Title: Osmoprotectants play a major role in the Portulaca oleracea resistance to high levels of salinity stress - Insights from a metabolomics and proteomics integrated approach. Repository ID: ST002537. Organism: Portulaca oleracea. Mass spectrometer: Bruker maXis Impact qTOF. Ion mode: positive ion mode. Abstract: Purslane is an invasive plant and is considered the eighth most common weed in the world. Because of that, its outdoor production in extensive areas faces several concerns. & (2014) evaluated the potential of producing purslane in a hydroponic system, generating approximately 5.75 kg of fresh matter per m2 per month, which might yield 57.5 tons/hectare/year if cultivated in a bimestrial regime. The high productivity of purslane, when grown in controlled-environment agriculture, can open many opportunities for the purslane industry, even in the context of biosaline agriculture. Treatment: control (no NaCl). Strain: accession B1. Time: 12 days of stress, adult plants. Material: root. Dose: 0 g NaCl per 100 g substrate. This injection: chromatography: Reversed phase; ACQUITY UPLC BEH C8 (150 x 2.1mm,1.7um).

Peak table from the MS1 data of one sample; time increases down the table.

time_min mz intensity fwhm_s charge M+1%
6.20 285.0 2.1e3 94 - -
6.20 617.5 1.9e3 7 - -
6.20 682.6 1.1e3 3 - -
6.20 451.4 9.5e2 11 - -
6.21 874.9 1.1e3 4 - -
6.21 704.6 9.2e2 5 - -
6.21 461.4 9.2e2 43 - -
6.22 307.2 2.6e3 9 - -
6.22 633.5 1.6e3 12 - -
6.22 791.6 1.5e3 2 - -
6.22 733.5 8.5e2 14 - -
6.22 991.4 8.3e2 6 - -
6.23 913.7 1.1e3 27 - -
6.23 411.4 9.3e2 12 - -
6.23 784.6 9.0e2 6 - -
6.24 895.7 2.3e3 12 1 35
6.24 914.0 1.0e3 4 - -
6.24 313.3 9.2e2 20 - -
6.24 952.0 8.2e2 5 - -
6.24 700.5 1.1e3 4 - -
6.25 545.5 1.1e3 17 - -
6.25 435.4 9.0e2 18 - -
6.26 301.1 2.1e3 13 - -
6.27 327.2 1.4e3 6 - -
6.27 894.3 1.3e3 60 - -
6.27 378.9 1.2e3 17 - -
6.27 758.9 1.2e3 51 - -
6.27 359.3 9.8e2 30 - -
6.27 983.7 9.6e2 8 - -
6.27 634.5 9.4e2 6 - -
6.27 952.4 8.5e2 39 - -
6.28 362.9 1.5e3 9 - -
6.28 868.1 1.0e3 20 - -
6.28 377.3 9.4e2 2 - -
6.28 701.2 8.6e2 11 - -
6.29 910.7 1.0e3 13 1 78
6.29 984.2 9.6e2 18 - -
6.29 346.9 8.6e2 3 - -
6.29 329.2 2.2e3 35 - -
6.29 293.2 1.3e3 8 - -
6.29 430.9 9.3e2 6 - -
6.29 839.1 8.8e2 23 - -
6.30 353.3 9.8e2 80 - -
6.30 642.8 9.6e2 11 - -
6.30 371.2 8.5e2 10 - -
6.30 299.9 8.3e2 15 - -
6.31 873.7 1.4e3 13 - -
6.32 991.0 9.8e2 3 - -
6.32 662.1 9.0e2 7 - -
6.33 430.9 9.2e2 5 - -
6.34 301.1 1.5e3 4 - -
6.34 1013.2 9.4e2 8 - -
6.34 489.8 9.3e2 8 - -
6.34 875.0 1.2e3 16 - -
6.34 797.6 1.1e3 19 - -
6.34 797.2 9.8e2 3 - -
6.36 495.5 8.3e2 8 - -
6.37 307.2 2.3e3 5 - -
6.37 327.2 1.5e3 6 - -
6.37 482.4 1.1e3 49 - -
6.37 816.9 1.1e3 23 - -
6.37 955.2 1.1e3 13 - -
6.37 926.2 1.0e3 13 - -
6.38 780.6 1.1e3 29 - -
6.38 1522.0 8.8e2 11 - -
6.39 1012.7 8.7e2 21 - -
6.39 301.1 1.5e3 4 - -
6.39 324.1 9.2e2 9 - -
6.39 430.9 9.1e2 5 - -
6.39 654.3 8.3e2 7 - -
6.39 664.5 8.3e2 5 - -
6.40 362.9 1.5e3 15 - -
6.40 855.3 1.3e3 17 - -
6.40 623.5 8.8e2 4 - -
6.41 371.3 2.6e3 6 - -
6.41 497.5 8.3e2 6 - -
6.42 308.2 1.0e3 11 - -
6.42 1070.8 1.0e3 6 - -
6.43 836.6 9.9e2 2 - -
6.44 344.2 1.3e3 76 - -
6.44 952.7 1.1e3 14 - -
6.45 809.6 9.2e2 4 - -
6.46 371.3 2.6e3 4 - -
6.46 323.1 2.5e3 5 - -
6.46 301.1 1.8e3 6 - -
6.46 327.2 1.7e3 5 - -
6.46 293.2 1.6e3 28 - -
6.48 327.0 1.1e3 11 - -
6.48 838.6 8.4e2 16 - -
6.48 453.8 8.3e2 5 - -
6.49 327.1 1.3e3 18 - -
6.49 897.1 1.1e3 21 - -
6.49 424.9 1.3e3 108 - -
6.50 297.2 8.5e2 16 - -
6.52 323.1 2.6e3 2 - -
6.52 867.6 9.8e2 10 - -
6.52 777.9 9.3e2 32 - -
6.52 664.5 9.3e2 10 - -
6.53 497.5 1.4e3 7 - -
6.53 681.2 1.0e3 13 - -
6.53 315.2 9.1e2 31 - -
6.53 509.8 8.3e2 5 - -
6.54 855.3 9.1e2 8 - -
6.54 955.2 9.1e2 7 - -
6.54 470.3 1.4e3 7 - -
6.54 739.5 1.2e3 61 - -
6.54 758.2 1.2e3 54 - -
6.54 359.3 8.6e2 10 - -
6.55 341.3 1.2e3 16 - -
6.56 661.8 1.1e3 2 - -
6.57 301.1 1.6e3 8 - -
6.58 587.4 1.6e3 5 - -
6.58 971.7 9.3e2 24 - -
6.58 778.6 8.5e2 4 - -
6.59 933.0 9.5e2 54 - -
6.59 984.2 9.4e2 13 - -
6.59 1042.2 9.3e2 29 - -
6.59 430.9 9.2e2 12 - -
6.60 458.3 9.4e2 4 - -
6.61 553.4 2.6e3 11 - -
6.61 371.3 2.3e3 4 - -
6.61 583.4 2.0e3 10 - -
6.61 797.9 1.0e3 17 - -
6.61 406.3 8.6e2 19 - -
6.62 638.6 1.6e3 13 - -
6.62 539.4 1.6e3 12 - -
6.62 581.4 1.5e3 12 - -
6.62 914.0 8.9e2 13 - -
6.62 377.3 8.8e2 3 - -
6.62 991.4 8.8e2 7 - -
6.63 307.2 2.3e3 6 - -
6.63 643.5 1.3e3 13 - -
6.63 719.9 1.1e3 4 - -
6.63 661.6 8.8e2 2 - -
6.64 659.5 2.0e3 11 1 58
6.64 502.4 2.0e3 11 - -
6.64 644.5 9.4e2 10 - -
6.64 681.2 8.8e2 8 - -
6.64 554.4 8.8e2 11 - -
6.64 532.4 2.4e3 9 1 31
6.64 758.5 1.0e3 25 - -
6.65 301.1 1.7e3 5 - -
6.65 324.1 1.3e3 9 - -
6.65 569.4 1.1e3 10 - -
6.65 954.7 1.0e3 36 - -
6.66 983.7 9.7e2 22 - -
6.66 991.0 8.4e2 5 - -
6.67 339.3 1.1e3 13 - -
6.67 797.2 9.5e2 7 - -
6.67 780.6 9.0e2 12 - -
6.68 952.7 9.9e2 14 - -
6.69 327.2 1.8e3 11 - -
6.69 797.6 1.3e3 12 - -
6.69 526.4 9.5e2 6 - -
6.69 839.1 8.7e2 4 - -
6.70 971.7 1.1e3 6 - -
6.70 471.8 8.2e2 8 - -
6.71 310.9 1.9e3 30 - -
6.72 762.6 2.5e3 5 - -
6.73 362.9 1.3e3 9 - -
6.73 781.1 9.1e2 4 - -
6.73 984.2 9.0e2 13 - -
6.73 809.6 8.2e2 3 - -
6.74 327.2 1.6e3 4 - -
6.74 427.4 1.3e3 14 - -
6.74 720.2 1.0e3 53 - -
6.74 867.6 9.4e2 15 - -
6.75 329.2 2.4e3 40 - -
6.75 307.2 2.4e3 14 - -
6.75 306.1 1.9e3 4 - -
6.75 345.1 1.5e3 14 - -
6.76 371.3 2.5e3 9 - -
6.76 301.1 2.3e3 2 - -
6.76 388.3 1.4e3 49 - -
6.76 339.3 1.1e3 8 - -
6.76 875.3 8.4e2 10 - -
6.77 739.2 8.5e2 9 - -
6.77 926.2 8.4e2 6 - -
6.78 295.3 1.0e3 7 - -
6.79 722.6 1.0e3 11 - -
6.79 431.2 9.7e2 43 - -
6.79 360.3 8.8e2 5 - -
6.79 424.4 8.4e2 2 - -
6.79 684.6 1.6e3 12 - -
6.79 706.6 1.4e3 14 1 72
6.79 1522.0 8.7e2 17 - -
6.79 378.9 8.3e2 5 - -
6.80 897.1 9.6e2 28 - -
6.80 832.2 8.9e2 7 - -
6.81 327.2 1.4e3 5 - -
6.81 778.6 1.1e3 13 - -
6.82 323.1 2.5e3 3 - -
6.82 875.0 1.2e3 12 - -
6.82 1013.2 1.1e3 25 - -
6.82 471.8 9.7e2 2 - -
6.82 933.0 9.6e2 5 - -
6.82 324.1 9.3e2 34 - -
6.82 720.5 9.3e2 2 - -
6.83 359.3 9.0e2 11 - -
6.84 797.2 1.1e3 12 - -
